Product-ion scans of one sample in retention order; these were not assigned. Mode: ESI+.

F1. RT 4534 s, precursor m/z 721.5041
703.638 999
184.013 569
704.682 567
272.258 546
661.485 520
702.674 431
663.430 294
356.413 273
300.270 263
310.316 254
273.271 248
338.363 247
712.646 226
633.561 197
675.440 184
685.426 180
677.035 148
301.309 144
662.703 128
637.088 122
465.451 119
687.358 117
597.563 116
678.964 103
580.563 98
664.422 94
634.280 93
645.504 93
660.756 92
679.646 89
658.902 87
455.204 86
562.853 85
575.656 84
185.097 81
671.384 81

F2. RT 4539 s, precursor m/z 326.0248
266.989 999
266.006 411
224.979 342
223.978 69
222.994 51

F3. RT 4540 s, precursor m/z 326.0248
265.979 999
308.221 613
307.231 549
266.981 379
309.172 337
265.133 185
268.164 112
290.335 108
284.197 101
263.262 82
280.233 66
298.252 64
223.179 63
193.102 60
153.156 48
238.165 48
251.048 48
282.275 46
279.091 45
209.062 45
248.067 45
283.224 44
241.103 42
137.168 40
111.038 36
264.203 36
99.124 36
180.121 34
179.061 34
239.222 34
123.038 34
97.103 33
233.143 31
291.272 31

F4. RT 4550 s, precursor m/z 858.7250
183.955 999
840.771 282
798.866 103
799.739 100
841.636 98
773.644 67
602.054 65
801.067 62
622.782 49
504.385 42
785.052 37
575.088 31

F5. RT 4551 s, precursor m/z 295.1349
277.205 999
235.085 187
237.111 159
278.232 152
179.075 103
207.138 92
253.260 72
259.272 65
193.169 59
217.195 54
252.278 53
276.292 53
123.068 51
249.255 50
267.326 47
195.217 45
137.120 42
191.073 39
221.174 38
239.078 34
177.062 32
97.071 31
236.103 31

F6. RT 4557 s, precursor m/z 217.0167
157.058 999
199.162 373
173.190 287
155.133 281
59.090 154
175.003 128
115.015 97
158.055 57
147.071 52
109.123 49
135.130 44
161.124 40
200.214 35
182.129 31

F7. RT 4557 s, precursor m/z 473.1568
417.218 999
195.036 939
237.083 638
361.157 302
116.968 111
103.075 89
305.095 47
325.157 38
211.093 36
399.193 35
100.112 34
253.142 31

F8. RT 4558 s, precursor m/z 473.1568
237.040 999
417.291 494
455.369 260
413.309 100
195.023 81
415.391 76
454.354 70
456.253 59
414.724 45
399.300 40
385.469 32

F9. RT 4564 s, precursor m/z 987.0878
969.929 999
968.944 734
687.658 386
926.868 353
603.670 279
950.895 122
901.815 110
929.022 110
970.751 103
927.762 102
951.931 98
941.853 94
631.657 93
841.568 90
953.006 88
782.759 84
856.722 81
659.693 79
601.618 77
944.878 76
915.980 73
832.702 70
465.463 68
957.440 63
823.672 61
855.856 60
713.752 58
574.609 57
878.038 56
949.752 56
942.770 53
825.496 53
956.242 53
704.719 52
703.591 52
577.462 50

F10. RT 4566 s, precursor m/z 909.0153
184.073 999
674.948 298
400.995 254
283.019 179
627.533 136
605.545 129
850.965 121
607.558 98
764.863 87
603.529 83
626.512 68
265.252 63
625.514 60
513.213 60
849.654 58
109.101 56
604.536 56
207.965 55
125.000 54
673.939 52
201.103 49
237.136 47
311.762 47
569.976 47
480.188 47
231.893 46
548.243 46
533.848 45
334.164 44
261.844 40
150.812 40
311.898 36
311.915 35

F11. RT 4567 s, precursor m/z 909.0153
850.998 999
607.631 228
849.757 214
627.647 197
625.678 145
891.120 126
824.785 114
891.924 105
626.655 88
635.717 84
606.829 74
599.573 65
823.625 58
649.645 57
848.769 54
653.755 47
663.712 47
608.566 41
609.582 41
605.581 40
715.108 37
652.790 34
873.762 34
851.799 33

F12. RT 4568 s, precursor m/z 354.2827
103.003 999
175.066 577
337.235 352
336.257 287
294.318 70
296.167 63
295.231 37

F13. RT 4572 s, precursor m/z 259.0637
241.064 999
217.103 724
242.052 382
156.917 279
214.245 233
201.168 184
203.030 171
215.223 158
240.083 150
199.037 143
216.179 110
198.114 104
223.220 94
185.013 93
178.190 92
177.204 83
159.141 82
171.015 82
189.036 62
227.112 62
231.144 58
195.962 57
161.139 52
200.042 51
163.073 50
111.086 50
135.035 47
147.120 46
139.028 44
155.079 44
116.896 44
229.106 44
100.034 43
187.081 43
197.017 40
213.136 39

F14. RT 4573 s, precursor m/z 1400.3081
1383.366 999
1382.192 578
1340.274 181
501.470 94
1342.262 86
782.413 82
353.343 80
523.462 77
1315.060 76
1254.025 69
1041.369 68
653.569 66
488.475 65
1109.131 63
1315.670 63
1375.875 61
1028.041 61
1286.830 60
1327.455 60
1029.510 59
1301.611 57
759.690 52
830.933 51
1227.379 50
409.489 50
1359.564 50
1343.871 49
1350.607 48
796.440 47
1370.013 46
546.441 46
1177.502 46
533.595 45
783.433 45
1364.554 44
970.014 43

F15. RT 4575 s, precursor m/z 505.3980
487.507 999
488.400 334
496.870 325
447.415 286
445.406 275
446.662 189
486.814 141
469.469 140
421.148 81
459.533 71
462.984 68
311.294 67
497.471 62
431.494 58
305.219 58
417.442 57
391.393 56
418.314 55
323.264 55
429.430 53
420.185 53
444.775 51
489.159 51
407.149 47
379.187 45
478.373 45
332.373 41
403.456 39
335.299 38
227.142 38
359.334 38
470.387 38
336.389 37
387.321 36
365.396 36
448.236 36

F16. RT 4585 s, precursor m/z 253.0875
211.003 999
235.162 932
192.979 599
195.035 281
196.135 260
236.186 194
168.957 117
138.097 108
217.230 104
207.201 101
178.138 98
59.080 75
225.180 68
179.052 61
153.066 48
150.992 48
210.176 46
165.078 42
194.101 35
197.127 34
189.164 34
137.100 31

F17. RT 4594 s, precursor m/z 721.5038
184.073 999
356.387 124
185.077 96
357.389 67
661.441 32

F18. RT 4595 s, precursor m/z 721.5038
356.374 999
357.399 545
703.653 481
184.018 238
661.507 237
704.674 213
663.440 199
702.973 181
636.336 145
662.541 118
597.579 83
659.704 81
633.415 80
660.791 72
686.488 70
685.536 67
603.649 65
677.575 63
658.652 60
575.546 58
617.462 56
580.467 54
637.378 54
664.402 51
647.511 49
397.283 46
626.130 46
678.918 46
527.329 46
185.071 45
604.675 44
327.267 43
623.729 42
609.636 42
712.247 41
679.603 41

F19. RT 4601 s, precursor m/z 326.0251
224.979 999
266.986 765
223.994 528
233.036 220
267.010 205
249.974 185
98.984 159
266.005 127
153.070 126
251.047 102
267.993 63
229.100 62
215.025 57

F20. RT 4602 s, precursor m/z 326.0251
267.065 999
309.191 415
250.920 336
308.175 134
285.129 127
269.102 113
197.094 96
133.011 93
310.224 91
291.170 79
253.067 70
266.119 61
122.996 58
239.059 55
281.131 52
290.215 51
136.984 46
221.106 45
177.110 39
268.049 37
249.181 37
175.037 37
195.104 36
89.016 35
283.168 35
181.065 34
183.049 34

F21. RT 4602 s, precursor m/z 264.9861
222.976 999
264.986 707
223.978 217
221.992 146
247.242 138
247.971 51
97.101 46
95.085 45
109.101 42
135.117 41
241.987 35
149.132 34
111.117 33
251.983 32

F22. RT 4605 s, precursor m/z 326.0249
266.053 999
308.277 530
307.253 402
267.126 380
309.255 165
265.059 150
251.304 88
284.197 80
290.226 80
268.240 75
193.203 68
280.292 63
283.306 58
237.231 58
291.244 50
194.055 50
238.147 47
293.953 45
213.214 45
137.062 44
282.218 40
165.148 37
263.309 36
212.169 36
151.114 35
123.094 34
269.202 34
253.259 31
164.146 30

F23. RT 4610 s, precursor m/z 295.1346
277.167 999
237.117 228
235.074 198
278.196 148
259.127 141
253.083 135
179.062 120
207.145 87
177.117 86
249.178 79
276.218 76
239.113 74
267.185 69
252.106 56
123.025 53
195.091 47
225.215 41
221.152 40
251.107 37
236.149 35
234.166 35
263.277 33
149.113 33
175.135 32
222.225 32
136.918 31

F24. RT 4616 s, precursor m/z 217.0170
157.015 999
199.084 503
155.028 364
173.043 303
59.047 192
158.008 116
171.127 72
115.038 69
175.109 68
189.174 56
156.162 47
161.175 38
111.037 34
159.099 32

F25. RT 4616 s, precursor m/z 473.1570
417.218 999
195.036 986
237.083 626
361.157 270
103.075 136
116.968 98
399.201 58
296.945 47
181.084 38
401.046 37
195.100 35
398.182 33
255.120 31
283.788 31
209.081 31
355.884 30

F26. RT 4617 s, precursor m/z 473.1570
237.092 999
417.270 613
455.435 230
415.342 90
454.490 80
413.286 78
195.071 65
412.446 49
431.416 41
456.408 39
385.306 38

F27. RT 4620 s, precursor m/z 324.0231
264.987 999
264.003 449
222.976 247
179.027 35
239.000 33

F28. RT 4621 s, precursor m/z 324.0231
306.253 999
264.084 674
305.323 673
265.058 538
307.311 272
282.225 149
266.148 145
263.213 145
179.107 116
180.085 104
281.267 101
239.201 101
235.214 100
236.204 92
277.269 91
181.054 81
278.212 76
288.351 68
123.074 57
139.050 56
280.302 53
268.167 48
207.260 47
237.178 46
151.153 45
122.070 43
221.174 42
287.350 41
184.054 41
205.198 39
170.121 39
225.187 39
292.268 38
295.359 37
262.296 36
289.346 36

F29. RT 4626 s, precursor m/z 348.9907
331.276 999
289.281 304
291.045 294
313.239 163
330.248 156
307.201 147
321.292 114
303.188 104
305.204 103
261.062 95
267.147 92
247.153 71
332.364 66
232.892 62
340.687 61
272.901 60
277.274 56
179.008 50
209.138 50
123.108 47
147.159 47
304.212 44
149.052 41
320.164 41
151.144 41
95.126 40
293.236 36
177.150 35
195.195 34
185.051 33
263.271 33
191.197 33
233.734 32

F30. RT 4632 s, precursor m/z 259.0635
241.195 999
216.992 498
199.174 486
242.159 270
156.941 267
201.157 248
231.195 148
175.224 133
185.161 132
216.248 131
215.239 122
213.228 112
203.189 104
240.291 102
177.013 86
171.084 82
142.965 67
137.069 65
214.198 62
159.066 59
217.862 50
187.224 49
147.051 49
109.121 47
196.194 47
163.182 42
161.181 41
212.195 41
200.046 37
145.128 36
195.179 35
181.134 33
172.134 32
156.104 32
139.120 31

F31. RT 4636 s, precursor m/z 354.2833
103.022 999
175.038 536
337.268 304
336.278 255
294.245 76
296.270 42
319.201 39
295.170 30

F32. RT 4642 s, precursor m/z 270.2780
252.179 999
253.222 848
228.138 245
212.090 174
211.127 153
210.085 145
188.044 134
123.141 122
184.988 119
137.096 112
124.140 101
235.223 99
227.155 77
226.283 67
234.196 67
224.047 66
187.123 53
182.148 51
95.980 50
158.114 50
113.071 50
164.832 49
138.106 47
185.938 45
199.192 45
200.126 44
152.183 42
181.231 41
174.059 41
192.086 41
88.118 40
216.194 38
141.091 38
242.171 36
213.056 36
144.071 35

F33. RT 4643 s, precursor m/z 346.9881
286.981 999
123.081 823
104.992 720
184.986 545
319.297 519
335.691 414
111.857 369
142.935 365
299.041 347

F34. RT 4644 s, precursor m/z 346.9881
329.245 999
287.011 368
289.045 354
304.798 153
311.307 146
330.204 128
328.280 125
301.252 115
209.234 104
290.223 88
291.152 86
233.073 85
277.145 83
177.034 81
247.102 72
262.111 69
241.060 68
319.227 67
207.058 65
259.207 63
189.970 52
275.073 51
231.066 48
187.006 47
202.140 46
219.260 46
221.264 46
121.089 44
249.012 43
191.174 43
265.050 43
303.358 42
174.040 41
255.270 39
123.074 38
211.071 37

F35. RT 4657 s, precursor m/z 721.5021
703.664 999
661.528 711
184.037 440
704.635 400
636.343 215
662.404 207
702.855 176
647.591 170
664.153 162
597.748 157
639.492 146
634.643 140
633.652 124
533.586 122
685.978 119
615.283 116
660.108 112
678.641 104
679.673 101
588.525 99
589.583 98
437.524 97
603.615 92
685.252 91
637.216 89
658.296 89
574.808 88
632.883 87
563.762 87
663.272 85
605.528 84
465.438 82
590.614 79
619.953 77
623.617 74
580.662 74

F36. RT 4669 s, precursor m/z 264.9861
222.976 999
264.987 433
223.978 142
221.992 97
247.242 66
95.085 39
97.101 34

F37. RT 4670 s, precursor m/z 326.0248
266.986 999
224.979 601
223.995 366
267.010 269
249.974 181
266.005 157
98.984 130
267.993 83
233.036 70
183.022 42
153.070 32

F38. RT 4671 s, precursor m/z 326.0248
267.032 999
309.248 407
250.973 301
197.111 115
266.230 112
285.132 89
308.236 88
269.076 85
245.118 76
291.204 76
253.129 69
133.064 68
310.246 62
268.150 59
123.050 55
195.189 54
182.987 52
136.896 50
151.037 39
239.224 39
281.298 38
282.341 34
283.160 32

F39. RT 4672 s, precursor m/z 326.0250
266.989 999
266.005 455
224.979 189
223.978 44
222.993 31

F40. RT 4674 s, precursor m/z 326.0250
266.012 999
308.276 458
307.225 376
267.026 294
309.265 170
265.188 93
251.167 82
268.173 74
181.102 63
290.310 50
182.041 47
283.349 46
280.034 45
284.318 41
193.124 41
241.036 37
123.035 33
233.186 32
291.303 32
263.275 30
252.144 30

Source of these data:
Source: Homo sapiens
MS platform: LTQ Orbitrap Velos
Method: lipidomics, positive mode
Material: Calu-3 2B4 cells
Treatment: MERS-CoV expressing RFP infection
Time: 7 hours
Study: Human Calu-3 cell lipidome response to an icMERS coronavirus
